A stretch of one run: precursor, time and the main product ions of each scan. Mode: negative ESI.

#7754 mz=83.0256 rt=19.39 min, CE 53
#m/z (Th) | rel_int
55.2548 | 46
73.9838 | 49
74.1589 | 51
83.0257 | 100

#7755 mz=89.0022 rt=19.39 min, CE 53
#m/z (Th) | rel_int
71.0140 | 100
87.0094 | 61

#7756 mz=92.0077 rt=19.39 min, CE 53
#m/z (Th) | rel_int
51.1688 | 89
62.4753 | 96
73.7634 | 100
76.7121 | 96

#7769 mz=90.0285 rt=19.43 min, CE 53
#m/z (Th) | rel_int
74.0084 | 5
90.0284 | 100

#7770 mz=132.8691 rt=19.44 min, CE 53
#m/z (Th) | rel_int
71.9049 | 8
95.8922 | 9
113.8790 | 8
132.8693 | 100

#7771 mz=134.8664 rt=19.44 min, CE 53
#m/z (Th) | rel_int
54.3963 | 8
58.2841 | 6
70.2220 | 7
74.2904 | 6
84.0488 | 6
134.8669 | 100

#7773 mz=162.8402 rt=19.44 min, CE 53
#m/z (Th) | rel_int
61.9327 | 25
96.9610 | 27
162.8404 | 100

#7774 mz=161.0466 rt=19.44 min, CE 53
#m/z (Th) | rel_int
59.0136 | 52
73.0256 | 37
73.0297 | 100
87.9172 | 40
92.9223 | 48
154.0618 | 50
156.8601 | 44

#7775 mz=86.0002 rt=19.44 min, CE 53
#m/z (Th) | rel_int
51.7315 | 70
53.0110 | 71
54.3766 | 72
56.3802 | 80
66.2124 | 77
67.5013 | 73
71.3167 | 100
76.3786 | 78

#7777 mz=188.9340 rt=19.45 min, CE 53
#m/z (Th) | rel_int
54.2014 | 70
72.9748 | 80
77.3309 | 74
85.6109 | 72
102.5893 | 73
109.4583 | 89
132.5043 | 86
142.4405 | 89
144.9612 | 100
149.3518 | 87
182.3732 | 78

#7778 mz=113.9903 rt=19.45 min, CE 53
#m/z (Th) | rel_int
55.7272 | 90
62.3127 | 84
69.2219 | 83
77.6491 | 93
88.0102 | 100

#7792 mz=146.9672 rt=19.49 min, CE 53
#m/z (Th) | rel_int
61.9883 | 100
87.9259 | 7
89.0252 | 8
134.8864 | 5

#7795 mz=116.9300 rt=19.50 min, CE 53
#m/z (Th) | rel_int
73.0297 | 49
93.9708 | 39
99.9269 | 100
116.9302 | 60

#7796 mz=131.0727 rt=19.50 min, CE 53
#m/z (Th) | rel_int
75.9410 | 39
77.0460 | 46
81.9485 | 38
85.0663 | 100
108.8868 | 48
113.8578 | 46
131.0727 | 99

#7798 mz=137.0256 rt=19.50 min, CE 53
#m/z (Th) | rel_int
67.0861 | 24
86.0840 | 30
92.0302 | 24
93.0354 | 100

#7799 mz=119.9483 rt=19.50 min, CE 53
#m/z (Th) | rel_int
50.1679 | 12
51.9989 | 13
54.8302 | 14
58.4214 | 12
61.9884 | 100
100.7186 | 16
104.2520 | 16

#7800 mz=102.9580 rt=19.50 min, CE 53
#m/z (Th) | rel_int
57.0344 | 53
59.0137 | 100
73.0296 | 49

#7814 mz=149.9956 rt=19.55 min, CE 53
#m/z (Th) | rel_int
52.7651 | 75
54.4390 | 65
55.3264 | 76
62.1042 | 74
80.8085 | 100
130.5540 | 83
140.7574 | 83

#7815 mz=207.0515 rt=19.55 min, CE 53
#m/z (Th) | rel_int
50.0644 | 70
51.9287 | 100
103.8674 | 92
161.0460 | 97

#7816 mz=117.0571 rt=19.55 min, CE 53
#m/z (Th) | rel_int
53.0204 | 29
61.9421 | 27
71.0502 | 49
73.0298 | 41
99.9269 | 100

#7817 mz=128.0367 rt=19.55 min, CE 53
#m/z (Th) | rel_int
51.0708 | 37
55.2990 | 40
84.5179 | 52
109.0053 | 54
128.0366 | 100

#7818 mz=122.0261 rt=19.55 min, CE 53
#m/z (Th) | rel_int
61.9882 | 73
94.0306 | 94
122.0263 | 100

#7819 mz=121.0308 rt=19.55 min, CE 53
#m/z (Th) | rel_int
55.5354 | 13
59.6662 | 13
62.3455 | 14
74.8288 | 13
75.2060 | 12
75.4522 | 16
78.0097 | 14
80.7034 | 14
92.4517 | 16
121.0310 | 100

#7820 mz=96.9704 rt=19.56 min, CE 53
#m/z (Th) | rel_int
53.0574 | 16
78.9593 | 100
79.9578 | 49

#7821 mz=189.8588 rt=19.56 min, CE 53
#m/z (Th) | rel_int
56.3208 | 75
60.2715 | 77
70.4972 | 82
88.0070 | 92
99.1762 | 92
103.7712 | 77
103.8398 | 100
105.2823 | 89
119.7697 | 87
142.4141 | 88
152.7607 | 91

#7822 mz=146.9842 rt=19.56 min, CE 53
#m/z (Th) | rel_int
61.9883 | 100
65.0204 | 4
85.0356 | 5
85.9907 | 5
87.9256 | 4
89.0252 | 12
91.9743 | 7

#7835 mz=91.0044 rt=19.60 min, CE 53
#m/z (Th) | rel_int
52.6402 | 85
53.3712 | 85
60.4564 | 70
63.1101 | 73
79.2742 | 99
82.0763 | 100
83.1563 | 82
85.2822 | 78
89.3494 | 83

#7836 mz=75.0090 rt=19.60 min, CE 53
#m/z (Th) | rel_int
53.3117 | 8
55.7984 | 8
72.9932 | 11
73.1740 | 8
75.0090 | 100

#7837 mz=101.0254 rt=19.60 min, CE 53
#m/z (Th) | rel_int
50.1789 | 50
50.8121 | 47
58.2709 | 54
59.1546 | 49
73.0297 | 100
76.7822 | 50
91.9740 | 83

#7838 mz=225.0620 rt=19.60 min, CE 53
#m/z (Th) | rel_int
50.1663 | 89
56.6466 | 87
75.4353 | 100
76.4279 | 98
120.0303 | 99

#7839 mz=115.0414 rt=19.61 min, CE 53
#m/z (Th) | rel_int
54.2124 | 83
59.2090 | 71
65.0394 | 93
66.7585 | 78
93.6894 | 100

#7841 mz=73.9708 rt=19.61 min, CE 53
#m/z (Th) | rel_int
50.7887 | 84
51.4422 | 82
69.7052 | 100

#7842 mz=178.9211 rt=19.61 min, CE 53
#m/z (Th) | rel_int
51.7034 | 63
55.8330 | 67
57.9755 | 100
71.2773 | 60
81.1246 | 66
112.1739 | 74
122.6861 | 68

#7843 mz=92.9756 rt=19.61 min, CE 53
#m/z (Th) | rel_int
51.9807 | 80
56.8089 | 81
57.2951 | 93
65.0148 | 88
88.8998 | 100

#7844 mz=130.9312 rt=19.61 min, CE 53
#m/z (Th) | rel_int
50.0215 | 42
82.0578 | 48
85.0668 | 100
91.9744 | 57

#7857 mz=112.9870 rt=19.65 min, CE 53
#m/z (Th) | rel_int
62.0927 | 4
67.3649 | 5
68.9958 | 100
73.9981 | 5
75.5305 | 5

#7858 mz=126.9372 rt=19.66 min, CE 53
#m/z (Th) | rel_int
68.6655 | 14
82.9466 | 100
89.0276 | 15

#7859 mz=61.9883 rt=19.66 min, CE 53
#m/z (Th) | rel_int
61.9883 | 100

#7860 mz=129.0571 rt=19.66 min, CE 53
#m/z (Th) | rel_int
73.3195 | 23
74.8913 | 23
84.9436 | 100
104.7944 | 27

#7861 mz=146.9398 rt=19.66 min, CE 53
#m/z (Th) | rel_int
61.9883 | 100
70.9158 | 3
73.0612 | 3
89.0253 | 6
90.0466 | 3

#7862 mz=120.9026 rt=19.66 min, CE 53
#m/z (Th) | rel_int
57.6836 | 75
63.3797 | 74
71.4083 | 72
76.7285 | 86
92.4346 | 98
93.6882 | 100

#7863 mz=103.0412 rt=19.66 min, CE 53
#m/z (Th) | rel_int
52.1822 | 95
63.5913 | 73
69.3215 | 75
73.9452 | 85
76.5886 | 91
85.9835 | 100
96.5747 | 87

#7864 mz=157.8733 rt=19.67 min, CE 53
#m/z (Th) | rel_int
50.9188 | 12
57.9755 | 100
59.9714 | 21
157.8731 | 29

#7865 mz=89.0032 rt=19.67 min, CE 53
#m/z (Th) | rel_int
71.0139 | 100
87.0090 | 45

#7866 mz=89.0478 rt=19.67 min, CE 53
#m/z (Th) | rel_int
71.0139 | 100
87.0096 | 56

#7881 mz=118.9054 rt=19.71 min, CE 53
#m/z (Th) | rel_int
52.9895 | 84
68.9242 | 75
85.9844 | 99
114.0061 | 100

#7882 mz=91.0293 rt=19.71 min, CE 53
#m/z (Th) | rel_int
51.7198 | 23
62.8991 | 22
66.0280 | 28
91.0296 | 100

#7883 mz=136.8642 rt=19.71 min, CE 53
#m/z (Th) | rel_int
50.9375 | 18
82.1650 | 18
93.0354 | 100
136.8639 | 82

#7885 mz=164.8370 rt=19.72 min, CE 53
#m/z (Th) | rel_int
53.3434 | 49
56.1453 | 47
69.4043 | 53
78.1114 | 58
78.2392 | 65
80.5311 | 53
89.8955 | 57
102.6918 | 51
140.7216 | 62
164.8368 | 100

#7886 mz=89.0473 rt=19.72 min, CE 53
#m/z (Th) | rel_int
71.0141 | 100
87.0093 | 80

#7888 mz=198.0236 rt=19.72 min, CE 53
#m/z (Th) | rel_int
57.6849 | 71
61.9883 | 92
62.2866 | 58
63.2564 | 64
63.9625 | 75
87.7656 | 72
91.5430 | 64
91.9762 | 91
109.4710 | 69
111.4147 | 100
118.4155 | 68
152.5708 | 64

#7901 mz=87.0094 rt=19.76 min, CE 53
#m/z (Th) | rel_int
58.4164 | 19
60.3721 | 24
66.0659 | 19
69.8019 | 19
77.1827 | 21
87.0094 | 100

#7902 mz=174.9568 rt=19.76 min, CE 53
#m/z (Th) | rel_int
90.9672 | 9
90.9721 | 52
91.9761 | 9
118.9678 | 100
146.9624 | 95

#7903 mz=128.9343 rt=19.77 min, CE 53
#m/z (Th) | rel_int
51.0958 | 42
56.4211 | 55
57.4338 | 53
84.9435 | 100
97.4449 | 47

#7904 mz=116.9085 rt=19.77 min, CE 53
#m/z (Th) | rel_int
59.0138 | 39
73.0298 | 66
92.1157 | 35
98.9683 | 38
99.9270 | 100

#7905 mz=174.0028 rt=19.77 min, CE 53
#m/z (Th) | rel_int
61.9883 | 100
77.9496 | 7
121.0909 | 6
130.9623 | 6

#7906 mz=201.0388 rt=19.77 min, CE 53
#m/z (Th) | rel_int
89.0252 | 100
108.9450 | 25
137.0489 | 32
138.0420 | 31
185.0045 | 27

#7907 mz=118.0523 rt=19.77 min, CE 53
#m/z (Th) | rel_int
53.7471 | 94
61.0034 | 98
74.0249 | 100

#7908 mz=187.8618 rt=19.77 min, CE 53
#m/z (Th) | rel_int
61.9881 | 100
81.0110 | 81
96.0605 | 99
111.1037 | 88
146.0030 | 78
169.1797 | 78

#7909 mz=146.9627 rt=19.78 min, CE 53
#m/z (Th) | rel_int
58.9588 | 4
61.9882 | 100
89.0251 | 9
118.9674 | 5

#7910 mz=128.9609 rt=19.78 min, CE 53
#m/z (Th) | rel_int
66.0147 | 27
84.9438 | 100
111.1338 | 39

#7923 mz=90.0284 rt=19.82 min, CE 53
#m/z (Th) | rel_int
90.0284 | 100

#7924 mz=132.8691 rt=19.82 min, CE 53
#m/z (Th) | rel_int
66.3625 | 7
81.5611 | 9
88.9590 | 9
97.8117 | 7
132.8691 | 100

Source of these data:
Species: Rattus norvegicus
MS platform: Thermo Q Exactive Orbitrap
Preparation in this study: Serum (100 µL) extracted with cold methanol/acetone/acetonitrile (1:1:1), dried, reconstituted in methanol/acetonitrile; ZIC-HILIC LC-HRMS on Q Exactive Orbitrap, data-dependent MS2, Compound Discoverer.
Study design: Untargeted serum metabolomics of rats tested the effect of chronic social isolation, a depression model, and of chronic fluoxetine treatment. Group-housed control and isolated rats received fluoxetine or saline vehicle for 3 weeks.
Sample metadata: time: 3 weeks treatment; treatment: fluoxetine; material: serum; dose: 15 mg/kg/day; health: control (group housed)
Title: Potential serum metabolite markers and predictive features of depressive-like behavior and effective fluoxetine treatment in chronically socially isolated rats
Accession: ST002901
